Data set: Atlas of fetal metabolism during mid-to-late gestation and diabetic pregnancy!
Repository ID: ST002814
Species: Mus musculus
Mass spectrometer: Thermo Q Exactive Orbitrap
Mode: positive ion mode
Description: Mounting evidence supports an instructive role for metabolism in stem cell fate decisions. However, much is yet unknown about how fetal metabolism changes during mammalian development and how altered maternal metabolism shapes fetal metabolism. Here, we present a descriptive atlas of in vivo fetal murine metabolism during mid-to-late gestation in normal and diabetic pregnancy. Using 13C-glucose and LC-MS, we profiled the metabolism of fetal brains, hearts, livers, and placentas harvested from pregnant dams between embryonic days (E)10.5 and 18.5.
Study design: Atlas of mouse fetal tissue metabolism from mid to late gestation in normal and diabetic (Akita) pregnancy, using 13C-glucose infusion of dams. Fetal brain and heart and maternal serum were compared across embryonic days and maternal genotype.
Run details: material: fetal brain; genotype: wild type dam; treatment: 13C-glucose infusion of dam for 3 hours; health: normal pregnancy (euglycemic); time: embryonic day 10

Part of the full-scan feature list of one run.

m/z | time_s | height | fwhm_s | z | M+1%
413.028 | 524 | 5.0e4 | 13 | - | -
142.044 | 524 | 4.8e4 | 29 | - | -
214.014 | 524 | 3.6e4 | 16 | - | -
212.139 | 524 | 3.2e4 | 32 | - | -
236.073 | 524 | 1.3e4 | 29 | - | -
174.128 | 524 | 1.1e4 | 158 | - | -
234.077 | 528 | 2.8e5 | 44 | - | -
325.092 | 528 | 2.1e5 | 13 | - | -
494.081 | 528 | 1.7e5 | 13 | - | -
220.003 | 528 | 1.4e5 | 16 | - | -
212.061 | 528 | 1.4e5 | 38 | - | -
156.026 | 528 | 9.4e4 | 22 | - | -
250.051 | 528 | 8.4e4 | 19 | - | -
156.070 | 528 | 6.1e4 | 19 | - | -
142.020 | 528 | 5.1e4 | 13 | - | -
232.140 | 528 | 4.4e4 | 9 | - | -
327.008 | 528 | 4.3e4 | 16 | - | -
212.136 | 528 | 3.9e4 | 32 | - | -
185.990 | 528 | 3.9e4 | 13 | - | -
569.055 | 528 | 3.7e4 | 16 | - | -
257.153 | 528 | 3.6e4 | 35 | - | -
184.107 | 528 | 3.6e4 | 16 | - | -
171.088 | 528 | 3.5e4 | 22 | - | -
156.103 | 528 | 2.9e4 | 58 | - | -
157.097 | 528 | 2.0e4 | 248 | - | -
243.137 | 528 | 2.0e4 | 32 | - | -
89.071 | 528 | 1.5e4 | 112 | - | -
261.120 | 528 | 1.3e4 | 13 | - | -
305.027 | 531 | 2.2e5 | 16 | - | -
565.083 | 531 | 1.6e5 | 13 | - | -
276.155 | 531 | 1.4e5 | 16 | - | -
446.046 | 531 | 8.6e4 | 13 | - | -
142.008 | 531 | 7.9e4 | 22 | - | -
142.033 | 531 | 4.5e4 | 16 | - | -
143.023 | 531 | 3.5e4 | 19 | - | -
382.134 | 531 | 3.2e4 | 22 | - | -
142.049 | 531 | 2.6e4 | 19 | - | -
142.019 | 531 | 1.9e4 | 19 | - | -
142.015 | 531 | 1.3e4 | 16 | - | -
239.149 | 531 | 8.7e3 | 43 | - | -
184.133 | 531 | 8.2e3 | 29 | - | -
262.103 | 534 | 2.8e5 | 19 | 1 | 11
268.102 | 534 | 7.9e4 | 25 | - | -
299.969 | 534 | 5.9e4 | 10 | - | -
205.035 | 534 | 5.1e4 | 22 | - | -
179.982 | 534 | 3.2e4 | 19 | - | -
248.076 | 534 | 3.1e4 | 41 | - | -
310.096 | 534 | 2.3e4 | 48 | - | -
349.054 | 534 | 1.2e4 | 16 | - | -
220.182 | 534 | 1.1e4 | 453 | - | -
157.122 | 534 | 1.0e4 | 26 | - | -
115.076 | 534 | 9.2e3 | 39 | - | -
502.944 | 537 | 1.2e5 | 10 | - | -
338.076 | 537 | 1.1e5 | 16 | - | -
141.981 | 537 | 8.6e4 | 22 | - | -
212.105 | 537 | 8.1e4 | 46 | - | -
221.077 | 537 | 6.9e4 | 19 | - | -
261.985 | 537 | 5.7e4 | 13 | - | -
142.073 | 537 | 4.6e4 | 22 | - | -
142.032 | 537 | 4.6e4 | 22 | - | -
457.925 | 537 | 4.0e4 | 13 | - | -
359.961 | 537 | 3.3e4 | 13 | - | -
146.081 | 537 | 2.3e4 | 498 | - | -
142.086 | 537 | 2.2e4 | 282 | - | -
142.003 | 537 | 2.1e4 | 22 | - | -
579.861 | 537 | 1.6e4 | 16 | - | -
166.086 | 537 | 1.4e4 | 154 | - | -
189.148 | 537 | 1.2e4 | 257 | - | -
226.107 | 537 | 1.1e4 | 158 | - | -
240.003 | 540 | 5.7e4 | 16 | - | -
481.884 | 540 | 5.2e4 | 16 | - | -
557.879 | 540 | 5.2e4 | 16 | - | -
337.979 | 540 | 3.3e4 | 13 | - | -
443.942 | 540 | 2.7e4 | 16 | - | -
248.087 | 540 | 2.5e4 | 16 | - | -
223.074 | 540 | 1.9e4 | 22 | - | -
248.053 | 540 | 1.4e4 | 13 | - | -
262.092 | 540 | 1.3e4 | 26 | - | -
205.004 | 540 | 1.1e4 | 23 | - | -
140.011 | 543 | 1.6e5 | 20 | - | -
335.073 | 543 | 9.6e4 | 19 | - | -
136.062 | 543 | 8.8e4 | 23 | - | -
324.058 | 543 | 6.5e4 | 26 | 1 | 18
184.024 | 543 | 4.9e4 | 19 | - | -
392.914 | 543 | 3.6e4 | 20 | - | -
135.067 | 543 | 3.2e4 | 501 | - | -
257.149 | 543 | 2.9e4 | 71 | - | -
492.007 | 543 | 1.5e4 | 16 | - | -
490.891 | 543 | 1.4e4 | 13 | - | -
244.033 | 543 | 1.4e4 | 23 | - | -
204.007 | 543 | 9.1e3 | 13 | - | -
188.958 | 543 | 8.9e3 | 20 | - | -
116.011 | 547 | 1.6e5 | 20 | - | -
279.047 | 547 | 9.3e4 | 20 | - | -
514.837 | 547 | 8.9e4 | 27 | - | -
400.900 | 547 | 7.3e4 | 23 | - | -
618.073 | 547 | 5.6e4 | 43 | - | -
338.085 | 547 | 5.4e4 | 33 | - | -
618.199 | 547 | 4.0e4 | 37 | - | -
294.937 | 547 | 3.8e4 | 20 | - | -
653.786 | 547 | 2.9e4 | 20 | - | -
612.813 | 547 | 2.7e4 | 20 | - | -
618.324 | 547 | 2.7e4 | 33 | - | -
507.918 | 547 | 2.1e4 | 16 | - | -
311.964 | 547 | 1.9e4 | 16 | - | -
409.941 | 547 | 1.9e4 | 16 | - | -
239.925 | 547 | 1.8e4 | 16 | - | -
213.987 | 547 | 1.7e4 | 16 | - | -
183.029 | 547 | 1.5e4 | 37 | - | -
605.894 | 547 | 1.3e4 | 13 | - | -
710.789 | 547 | 1.2e4 | 16 | - | -
588.867 | 547 | 1.1e4 | 13 | - | -
620.798 | 547 | 8.9e3 | 13 | - | -
324.128 | 547 | 7.9e3 | 13 | - | -
74.097 | 550 | 1.7e5 | 27 | - | -
531.863 | 550 | 9.8e4 | 30 | - | -
212.059 | 550 | 7.9e4 | 20 | - | -
120.966 | 550 | 4.9e4 | 30 | - | -
629.840 | 550 | 4.4e4 | 30 | - | -
337.115 | 550 | 2.7e4 | 33 | - | -
184.044 | 550 | 2.6e4 | 17 | - | -
165.018 | 550 | 2.0e4 | 17 | - | -
617.697 | 550 | 1.9e4 | 33 | - | -
399.903 | 550 | 1.7e4 | 23 | - | -
636.758 | 550 | 1.4e4 | 16 | - | -
727.816 | 550 | 1.3e4 | 20 | - | -
705.940 | 550 | 1.3e4 | 23 | - | -
366.080 | 550 | 1.2e4 | 20 | - | -
174.040 | 550 | 1.1e4 | 13 | - | -
198.076 | 553 | 9.3e4 | 20 | 1 | 18
218.943 | 553 | 7.0e4 | 30 | - | -
131.118 | 553 | 6.4e4 | 23 | - | -
243.026 | 553 | 5.4e4 | 23 | - | -
205.082 | 553 | 4.6e4 | 20 | - | -
414.896 | 553 | 4.3e4 | 30 | - | -
203.052 | 553 | 4.1e4 | 40 | - | -
215.102 | 553 | 3.9e4 | 20 | - | -
152.071 | 553 | 3.6e4 | 20 | - | -
626.815 | 553 | 2.9e4 | 33 | - | -
706.083 | 553 | 2.8e4 | 50 | - | -
658.740 | 553 | 2.3e4 | 23 | - | -
618.449 | 553 | 2.2e4 | 23 | - | -
706.226 | 553 | 2.0e4 | 57 | - | -
161.993 | 553 | 1.7e4 | 23 | - | -
217.082 | 553 | 1.6e4 | 144 | - | -
284.083 | 553 | 1.5e4 | 17 | - | -
244.079 | 553 | 1.5e4 | 30 | - | -
671.796 | 553 | 1.5e4 | 23 | - | -
133.125 | 553 | 1.4e4 | 23 | - | -
450.077 | 553 | 1.3e4 | 14 | - | -
258.662 | 553 | 1.2e4 | 20 | - | -
706.655 | 553 | 1.1e4 | 20 | - | -
171.005 | 557 | 2.3e5 | 17 | 1 | 11
438.842 | 557 | 1.8e5 | 30 | 1 | 5
414.883 | 557 | 1.4e5 | 33 | 1 | 13
188.032 | 557 | 8.6e4 | 17 | - | -
174.015 | 557 | 7.0e4 | 17 | - | -
617.948 | 557 | 6.7e4 | 33 | - | -
278.063 | 557 | 4.8e4 | 27 | 1 | 22
617.822 | 557 | 3.5e4 | 43 | - | -
654.768 | 557 | 3.4e4 | 30 | - | -
228.123 | 557 | 3.4e4 | 159 | - | -
536.819 | 557 | 3.2e4 | 27 | - | -
500.022 | 557 | 2.9e4 | 17 | - | -
191.042 | 557 | 2.7e4 | 14 | - | -
460.824 | 557 | 2.2e4 | 23 | - | -
264.047 | 557 | 2.2e4 | 20 | - | -
246.037 | 557 | 2.0e4 | 20 | - | -
454.815 | 557 | 1.8e4 | 27 | - | -
249.046 | 557 | 1.8e4 | 20 | - | -
573.819 | 557 | 1.6e4 | 33 | - | -
212.032 | 557 | 1.6e4 | 17 | - | -
540.833 | 557 | 1.6e4 | 30 | - | -
260.053 | 557 | 1.6e4 | 43 | - | -
491.892 | 557 | 1.5e4 | 23 | - | -
198.112 | 557 | 1.5e4 | 147 | - | -
732.771 | 557 | 1.3e4 | 20 | - | -
422.882 | 557 | 1.1e4 | 23 | - | -
125.000 | 557 | 8.8e3 | 14 | - | -
336.893 | 560 | 9.4e4 | 33 | - | -
353.920 | 560 | 8.7e4 | 33 | - | -
261.037 | 560 | 8.3e4 | 17 | 1 | 27
310.113 | 560 | 7.6e4 | 17 | - | -
212.010 | 560 | 6.3e4 | 36 | - | -
192.987 | 560 | 4.7e4 | 17 | - | -
430.861 | 560 | 4.2e4 | 40 | - | -
528.838 | 560 | 4.1e4 | 33 | - | -
316.133 | 560 | 3.6e4 | 17 | - | -
312.119 | 560 | 3.6e4 | 17 | - | -
311.116 | 560 | 3.5e4 | 17 | - | -
267.057 | 560 | 2.5e4 | 17 | - | -
436.878 | 560 | 2.3e4 | 24 | - | -
273.954 | 560 | 2.3e4 | 24 | - | -
634.795 | 560 | 2.0e4 | 23 | - | -
313.123 | 560 | 1.8e4 | 17 | - | -
278.985 | 560 | 1.6e4 | 14 | - | -
282.100 | 560 | 1.6e4 | 40 | - | -
512.860 | 560 | 1.6e4 | 30 | - | -
308.073 | 560 | 1.5e4 | 14 | - | -
706.369 | 560 | 1.5e4 | 37 | - | -
